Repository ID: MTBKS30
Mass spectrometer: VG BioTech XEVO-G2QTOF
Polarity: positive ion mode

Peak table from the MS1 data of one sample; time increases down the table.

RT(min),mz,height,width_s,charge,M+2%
12.15,236.143,4.7e2,1,-,-
12.15,351.187,3.5e2,2,-,-
12.15,289.144,4.9e2,4,-,-
12.16,124.086,6.7e2,3,-,-
12.16,225.168,4.0e2,2,-,-
12.16,338.345,3.9e2,1,-,-
12.16,349.178,4.1e2,1,-,-
12.16,367.190,4.7e2,4,-,-
12.17,171.151,5.5e2,4,-,-
12.17,144.987,3.9e2,1,-,-
12.17,245.109,3.8e2,1,-,-
12.18,466.337,5.0e2,3,-,-
12.18,146.980,4.6e2,1,-,-
12.18,158.118,3.4e2,1,-,-
12.18,351.195,4.2e2,2,-,-
12.19,234.964,6.4e2,6,-,-
12.19,354.409,4.2e2,1,-,-
12.19,104.104,3.8e2,1,-,-
12.19,104.106,4.4e2,0,-,-
12.19,236.962,4.8e2,1,-,-
12.20,335.196,4.4e2,1,1,26
12.20,202.179,4.4e2,1,-,-
12.20,146.979,4.1e2,1,-,-
12.20,240.159,3.5e2,2,-,-
12.20,349.175,3.9e2,1,-,-
12.21,367.190,4.2e2,1,-,-
12.21,289.138,3.5e2,1,-,-
12.21,351.190,3.8e2,3,-,-
12.21,153.138,6.6e2,3,-,-
12.22,245.115,7.6e2,7,-,-
12.22,236.144,4.5e2,3,-,-
12.22,289.144,5.0e2,1,-,-
12.22,236.964,4.5e2,0,-,-
12.22,202.181,4.0e2,1,-,-
12.23,240.158,3.5e2,1,-,-
12.23,171.148,5.2e2,5,-,-
12.23,349.179,5.1e2,2,-,-
12.23,465.326,3.9e2,1,-,-
12.24,130.159,4.6e2,5,-,-
12.24,236.145,4.1e2,1,-,-
12.25,349.171,3.6e2,1,-,-
12.26,236.143,5.3e2,5,-,-
12.26,225.168,3.6e2,1,-,-
12.27,234.970,3.6e2,1,-,-
12.27,124.087,7.2e2,10,-,-
12.27,335.201,4.9e2,6,-,-
12.27,202.181,4.6e2,2,-,-
12.27,184.133,3.8e2,1,-,-
12.28,234.964,6.1e2,1,-,-
12.28,289.141,5.5e2,4,-,-
12.28,111.021,3.7e2,0,-,-
12.28,130.159,5.0e2,5,-,-
12.28,104.107,5.0e2,5,-,-
12.28,351.199,3.8e2,1,-,-
12.29,171.151,7.1e2,1,-,-
12.29,335.202,4.9e2,1,-,-
12.29,171.149,6.0e2,5,-,-
12.30,254.155,4.5e2,2,-,-
12.30,349.177,5.7e2,4,-,-
12.31,240.160,4.9e2,1,-,-
12.31,335.196,5.8e2,1,-,-
12.31,289.143,5.2e2,3,-,-
12.31,354.408,3.5e2,1,-,-
12.31,153.138,6.9e2,2,-,-
12.31,234.962,6.4e2,3,-,-
12.31,202.179,3.7e2,1,-,-
12.32,254.154,5.0e2,1,-,-
12.32,367.186,4.5e2,2,-,-
12.32,236.962,6.5e2,7,-,-
12.32,245.113,5.0e2,1,-,-
12.32,335.198,4.2e2,0,-,-
12.33,146.980,4.8e2,12,-,-
12.33,143.125,4.3e2,1,-,-
12.33,153.143,3.5e2,1,-,-
12.33,144.986,4.0e2,1,-,-
12.34,335.192,3.5e2,1,-,-
12.34,153.136,5.9e2,1,-,-
12.35,234.959,4.1e2,1,-,-
12.35,236.144,3.8e2,1,-,-
12.35,153.139,5.6e2,1,-,-
12.35,349.172,3.5e2,1,-,-
12.35,365.165,4.2e2,1,-,-
12.35,202.180,4.2e2,2,-,-
12.36,254.156,4.2e2,2,-,-
12.36,234.963,5.9e2,1,-,-
12.36,349.178,4.3e2,1,-,-
12.36,200.128,3.4e2,2,-,-
12.37,202.176,4.2e2,1,-,-
12.37,367.189,3.7e2,3,-,-
12.38,289.141,4.7e2,2,-,-
12.38,171.145,4.0e2,1,-,-
12.39,335.199,4.3e2,2,-,-
12.39,354.409,3.7e2,1,-,-
12.40,234.962,5.8e2,1,-,-
12.40,171.149,5.5e2,2,-,-
12.40,236.140,3.6e2,1,-,-
12.41,349.176,5.6e2,2,-,-
12.41,240.159,4.3e2,6,-,-
12.41,202.180,4.0e2,3,-,-
12.42,236.964,7.3e2,4,-,-
12.42,236.144,5.4e2,3,-,-
12.42,104.107,5.0e2,1,-,-
12.42,367.186,4.4e2,3,-,-
12.42,351.194,4.4e2,1,-,-
12.43,557.088,5.9e2,1,-,-
12.43,245.116,7.4e2,11,-,-
12.44,559.093,6.3e2,5,-,-
12.44,351.192,4.7e2,0,-,-
12.44,236.146,3.6e2,1,-,-
12.44,536.171,5.5e2,1,-,-
12.44,100.076,3.9e2,4,-,-
12.44,569.367,4.6e2,4,-,-
12.44,354.409,4.0e2,2,-,-
12.44,289.138,3.5e2,3,-,-
12.45,558.089,5.5e2,2,-,-
12.45,365.171,3.4e2,1,-,-
12.45,349.177,6.5e2,1,-,-
12.45,569.352,3.6e2,2,-,-
12.46,124.086,7.7e2,12,-,-
12.46,557.081,6.1e2,2,-,-
12.48,111.020,3.4e2,4,-,-
12.49,202.180,4.8e2,3,-,-
12.49,245.112,6.4e2,2,-,-
12.49,558.096,5.7e2,2,-,-
12.49,349.180,5.2e2,6,-,-
12.50,153.138,7.6e2,3,-,-
12.50,537.175,4.3e2,0,-,-
12.50,289.142,6.1e2,2,-,-
12.50,254.153,4.6e2,3,-,-
12.50,146.983,4.6e2,1,-,-
12.50,365.178,3.7e2,1,-,-
12.50,236.963,5.8e2,3,-,-
12.50,354.412,4.1e2,3,1,-
12.50,537.166,4.0e2,1,1,-
12.51,335.200,6.5e2,1,-,-
12.51,202.183,4.3e2,1,-,-
12.51,234.964,6.3e2,7,-,-
12.52,236.968,4.1e2,1,-,-
12.52,236.143,3.8e2,1,-,-
12.52,557.095,1.0e3,1,1,39
12.53,351.194,3.6e2,2,-,-
12.53,234.959,5.6e2,1,-,-
12.53,240.160,3.5e2,1,-,-
12.53,557.100,6.9e2,2,-,-
12.53,202.179,4.7e2,4,-,-
12.54,536.166,4.5e2,1,-,-
12.54,245.115,7.7e2,5,-,-
12.55,234.964,6.2e2,5,-,-
12.55,171.149,5.4e2,3,-,-
12.55,354.408,3.8e2,1,-,-
12.55,335.202,4.6e2,3,-,-
12.56,289.142,5.0e2,4,-,-
12.56,234.967,4.1e2,1,-,-
12.56,236.964,6.3e2,2,-,-
12.57,236.969,3.6e2,1,-,-
12.57,236.963,7.2e2,2,-,-
12.57,171.148,5.2e2,2,-,-
12.57,146.980,9.7e2,4,-,-
12.58,335.198,5.5e2,2,-,-
12.58,240.159,5.1e2,3,-,-
12.58,365.173,4.1e2,1,-,-
12.58,236.959,3.5e2,1,-,-
12.58,367.186,4.1e2,1,-,-
12.58,130.161,7.0e2,2,-,-
12.59,225.170,4.2e2,2,-,-
12.60,100.076,3.6e2,1,-,-
12.60,235.181,3.6e2,1,-,-
12.60,254.155,6.6e2,1,-,-
12.61,236.144,6.1e2,2,-,-
12.61,124.089,5.8e2,1,-,-
12.61,202.174,3.6e2,2,-,-
12.61,143.123,3.8e2,1,-,-
12.62,202.180,6.9e2,4,-,-
12.62,130.158,5.4e2,3,-,-
12.62,254.156,5.9e2,1,-,-
12.62,236.958,3.5e2,1,-,-
12.62,365.168,3.4e2,1,-,-
12.62,225.164,4.0e2,2,-,-
12.63,236.140,4.9e2,1,-,-
12.64,171.149,6.6e2,6,1,-
12.64,245.116,4.7e2,1,-,-
12.64,225.169,3.5e2,1,-,-
12.65,254.152,5.6e2,4,-,-
12.65,240.163,3.9e2,1,-,-
12.65,335.196,3.8e2,1,-,-
12.65,245.108,3.6e2,1,-,-
12.65,236.136,3.5e2,1,-,-
12.65,104.107,9.4e2,7,-,-
12.66,349.175,5.2e2,0,-,-
12.66,351.198,3.5e2,1,-,-
12.67,240.160,3.8e2,2,-,-
12.67,367.196,3.4e2,1,-,-
12.67,245.115,7.1e2,2,-,-
12.67,202.180,6.3e2,3,-,-
12.67,254.158,4.7e2,1,-,-
12.67,130.161,4.1e2,1,-,-
12.67,236.144,5.5e2,1,-,-
12.67,335.201,4.1e2,2,-,-
12.67,202.177,6.1e2,1,-,-
12.68,349.177,5.0e2,1,-,-
12.68,184.134,4.2e2,3,-,-
12.68,289.140,6.4e2,2,-,-
12.69,158.118,3.8e2,2,-,-
12.69,234.964,7.6e2,1,-,-
12.69,236.146,4.1e2,1,-,-
12.70,335.203,5.7e2,1,-,-
12.70,234.960,4.7e2,1,-,-
12.71,349.177,4.3e2,1,-,-
12.71,335.198,5.1e2,1,-,-
12.71,171.151,5.0e2,2,-,-
12.72,143.128,4.4e2,1,-,-
12.72,153.136,3.6e2,1,-,-
12.73,143.126,5.8e2,3,-,-
12.73,236.139,3.4e2,1,-,-
12.73,349.182,5.1e2,2,-,-
12.73,236.967,4.2e2,2,-,-
12.73,234.963,6.5e2,1,-,-
12.73,289.142,5.7e2,3,-,-
12.73,146.978,4.8e2,1,-,-
12.73,351.193,4.1e2,1,-,-
12.73,236.963,6.1e2,4,-,-
12.73,236.147,5.5e2,1,-,-
12.73,349.171,3.7e2,1,-,-
12.74,158.115,4.9e2,2,1,-
12.74,234.966,6.0e2,2,-,-
12.74,100.075,3.7e2,1,-,-
12.75,146.980,6.0e2,7,-,-
12.76,234.962,7.0e2,1,-,-
12.76,289.145,3.7e2,1,-,-
12.76,335.199,3.5e2,1,-,-
12.76,236.141,4.3e2,2,-,-
12.77,393.055,9.3e2,1,-,-
12.77,392.045,8.4e2,1,-,-
12.77,441.108,7.8e2,1,-,-
12.77,158.118,7.1e2,1,-,-
12.77,249.124,7.0e2,2,-,-
12.77,169.045,5.5e2,1,-,-
12.77,433.149,9.8e2,1,-,-
12.77,438.048,6.2e2,1,-,-
12.77,391.046,6.1e2,1,-,-
12.77,200.125,5.8e2,1,-,-
12.77,243.883,3.6e2,1,-,-
12.77,314.900,3.6e2,1,-,-
12.78,99.971,1.0e3,0,-,-
12.78,203.563,9.2e2,1,2,-
12.78,116.071,7.0e2,1,-,-
12.78,137.964,6.7e2,3,-,-
12.78,91.007,6.5e2,1,-,-
12.78,335.071,6.1e2,1,-,-
12.78,101.072,6.0e2,1,-,-
12.78,337.086,5.6e2,0,-,-
12.78,249.118,5.6e2,1,-,-
12.78,147.077,5.2e2,1,-,-
12.78,366.104,4.8e2,1,-,-
12.78,127.967,4.5e2,0,-,-
12.78,250.129,4.3e2,1,-,-
12.78,182.023,4.3e2,1,-,-
12.78,132.138,4.2e2,1,-,-
12.78,268.944,4.1e2,2,-,-
12.78,147.951,3.9e2,1,-,-
12.78,118.087,3.8e2,1,-,-
12.78,153.031,6.5e2,1,-,-
12.78,382.929,6.2e2,2,-,-
12.78,343.928,5.8e2,2,-,-
12.78,94.546,5.6e2,2,-,-
12.78,648.208,4.1e2,1,-,-
12.78,425.164,3.8e2,1,-,-
12.78,449.110,1.0e3,1,-,-
12.78,127.039,8.6e2,1,-,-
12.78,160.025,7.8e2,1,-,-
12.78,392.040,6.7e2,1,-,-
12.78,355.937,4.2e2,2,-,-
12.78,138.056,4.0e2,1,-,-
12.78,183.961,5.5e2,1,-,-
12.78,353.089,4.4e2,1,-,-
12.78,341.903,4.3e2,1,-,-
12.78,85.030,3.5e2,1,-,-
12.79,145.050,5.7e2,1,-,-
12.79,241.051,4.6e2,1,-,-
12.79,85.028,4.3e2,2,-,-
12.79,354.101,3.8e2,1,-,-
12.79,399.048,6.3e2,1,-,-
12.79,113.102,4.6e2,2,-,-
12.79,152.037,7.3e2,1,-,-
12.79,449.103,6.3e2,2,-,-
12.79,221.536,6.1e2,1,-,-
12.79,225.197,5.8e2,1,-,-
12.79,176.965,4.4e2,1,-,-
12.79,293.884,7.6e2,1,-,-
12.79,282.993,5.5e2,1,-,-
12.79,218.981,3.6e2,1,-,-
12.79,236.985,3.5e2,1,-,-
12.79,132.531,8.4e2,3,-,-
12.79,153.958,7.0e2,2,-,-
12.79,109.521,6.8e2,2,-,-
12.79,92.502,5.5e2,1,-,-
12.80,181.989,9.8e2,2,-,-
12.80,89.506,6.8e2,2,-,-
12.80,144.987,6.7e2,2,-,-
12.80,99.970,6.5e2,1,-,-
12.80,89.007,5.3e2,2,-,-
12.80,190.976,5.1e2,1,-,-
12.80,263.893,3.6e2,1,-,-
12.80,199.990,3.4e2,1,-,-
12.80,114.016,8.9e2,2,-,-
12.80,160.983,4.2e2,2,-,-
12.80,138.979,4.1e2,1,-,-
12.80,154.965,8.8e2,2,-,-
12.80,174.957,7.6e2,3,-,-
12.80,91.007,7.4e2,2,-,-
12.80,176.955,6.8e2,2,-,-
12.80,231.978,5.3e2,1,-,-
12.80,98.960,4.5e2,1,-,-
12.80,180.011,3.8e2,1,-,-
12.80,95.044,3.7e2,2,-,-
12.80,302.892,5.9e2,1,-,-
12.80,289.979,5.4e2,1,-,-
12.80,190.979,4.8e2,1,-,-
12.80,202.995,3.6e2,2,-,-
12.80,178.991,8.5e2,2,-,-
12.80,169.977,6.4e2,4,-,-
12.80,92.005,5.3e2,1,-,-
12.81,117.959,6.4e2,2,-,-
12.81,125.987,5.6e2,3,-,-
12.81,113.517,4.0e2,3,-,-
12.81,201.977,7.9e2,2,-,-
12.81,102.034,6.4e2,3,-,-
12.81,167.012,8.6e2,2,-,-
12.81,224.990,5.6e2,1,-,-
12.81,149.988,3.6e2,3,-,-
12.81,92.504,4.5e2,1,-,-
12.82,354.929,3.5e2,1,-,-
12.82,256.917,5.1e2,1,-,-
12.82,81.520,4.7e2,2,-,-
12.82,178.985,5.1e2,1,-,-
12.82,195.989,4.7e2,1,-,-
12.82,91.003,3.5e2,0,-,-
12.83,158.961,1.0e3,2,-,-
12.83,165.984,7.4e2,3,-,-
12.83,115.966,6.8e2,1,-,-
12.83,145.951,4.1e2,1,-,-
12.83,182.986,7.0e2,1,-,-
12.83,195.999,4.6e2,1,-,-
12.83,256.914,5.5e2,1,-,-
12.84,141.956,4.7e2,1,-,-
12.84,185.987,4.5e2,1,-,-
12.85,165.986,5.1e2,1,-,-
12.85,165.979,4.8e2,1,-,-
12.85,167.996,5.8e2,2,-,-
12.86,128.951,6.6e2,2,-,-
12.86,284.911,4.0e2,1,1,-
12.86,137.964,4.6e2,4,-,-
12.86,113.964,3.8e2,1,-,-
12.87,149.987,8.1e2,4,-,-
12.87,140.952,5.2e2,2,-,-
12.87,89.507,6.8e2,1,-,-
12.87,140.950,4.5e2,2,-,-
12.87,143.959,4.3e2,1,-,-
12.87,178.990,6.7e2,1,-,-
12.88,167.998,1.0e3,2,-,-
12.88,158.003,5.7e2,3,-,-
12.88,149.989,9.2e2,1,-,-
12.88,89.504,5.6e2,1,-,-
12.88,186.954,3.5e2,1,-,-
12.88,144.982,3.4e2,2,-,-
12.89,176.953,4.9e2,1,-,-
12.90,156.987,3.5e2,1,-,-
12.90,111.521,5.6e2,1,-,-
12.91,195.997,4.4e2,1,1,-
12.91,195.988,4.7e2,1,-,-
12.91,154.965,3.5e2,2,-,-
12.92,178.990,5.0e2,1,-,-
12.92,258.893,5.1e2,1,-,-
12.92,249.912,5.7e2,1,-,-
12.92,256.916,1.0e3,3,-,-
12.92,253.911,4.2e2,2,-,-
12.93,284.909,6.1e2,2,-,-
12.93,341.807,5.5e2,1,-,-
12.93,253.903,4.0e2,1,-,-
12.93,195.994,6.9e2,4,1,-
12.93,167.998,7.2e2,3,-,-
12.93,156.990,4.1e2,2,-,-
12.93,160.982,3.7e2,1,-,-
12.94,283.910,4.2e2,1,-,-
12.94,213.888,3.6e2,3,-,-
12.94,256.914,6.3e2,1,-,-
12.94,154.968,4.0e2,2,-,-
12.95,242.885,4.2e2,1,-,-
12.95,171.995,3.4e2,1,-,-
12.95,186.977,3.8e2,1,-,-
12.96,186.957,6.9e2,5,-,-
12.96,111.521,6.2e2,3,-,-
12.96,169.964,4.4e2,2,-,-
12.96,110.521,7.1e2,4,-,-
12.97,144.982,4.1e2,4,-,-
12.97,90.508,4.4e2,1,-,-
12.97,109.020,4.0e2,1,-,-
12.97,169.980,6.4e2,2,-,-
12.97,223.987,5.9e2,3,1,-
12.98,171.994,6.9e2,2,-,-
